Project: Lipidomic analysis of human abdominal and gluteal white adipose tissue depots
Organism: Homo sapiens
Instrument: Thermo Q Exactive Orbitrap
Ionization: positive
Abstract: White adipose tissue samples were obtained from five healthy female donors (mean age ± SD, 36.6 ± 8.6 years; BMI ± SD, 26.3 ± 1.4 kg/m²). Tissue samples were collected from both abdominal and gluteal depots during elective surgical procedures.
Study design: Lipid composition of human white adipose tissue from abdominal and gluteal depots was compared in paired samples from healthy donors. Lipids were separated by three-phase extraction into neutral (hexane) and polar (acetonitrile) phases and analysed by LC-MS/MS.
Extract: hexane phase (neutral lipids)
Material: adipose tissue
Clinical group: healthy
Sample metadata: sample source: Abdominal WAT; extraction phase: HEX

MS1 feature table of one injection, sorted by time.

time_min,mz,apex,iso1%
29.21,739.6291,7.0e4,-
29.26,563.8229,1.3e5,-
29.26,335.2213,9.5e4,-
29.26,687.2035,7.4e4,-
29.30,846.4866,7.9e4,-
29.34,866.7788,8.6e4,-
29.39,844.7425,7.9e4,-
29.43,319.2850,1.2e5,-
29.48,270.2798,1.6e5,-
29.48,450.3587,8.7e4,-
29.48,486.3800,8.2e4,-
29.48,832.2423,7.5e4,-
29.52,275.2587,1.9e5,-
29.52,536.1669,1.6e5,-
29.52,495.8352,1.4e5,-
29.52,253.1805,1.4e5,-
29.52,767.7856,7.6e4,-
29.52,656.5832,7.5e4,-
29.52,528.7723,7.4e4,-
29.57,895.7174,1.2e5,-
29.57,353.2310,8.3e4,-
29.57,272.2226,7.4e4,-
29.57,750.6259,6.7e4,-
29.61,328.0821,3.3e5,-
29.61,340.2937,7.9e4,-
29.61,362.2267,7.5e4,-
29.66,739.6294,7.4e4,-
29.74,454.2939,1.1e5,-
29.83,299.1476,9.2e4,-
29.83,799.6810,7.6e4,-
29.83,291.8721,6.5e4,-
29.88,352.9846,7.8e4,-
29.88,557.8645,6.9e4,-
29.92,672.7786,1.2e5,-
29.92,301.9009,1.1e5,-
29.92,753.6439,7.1e4,-
29.97,453.3990,8.4e4,-
29.97,276.8790,7.4e4,-
30.01,344.8665,2.0e5,-
30.05,356.2893,8.8e4,-
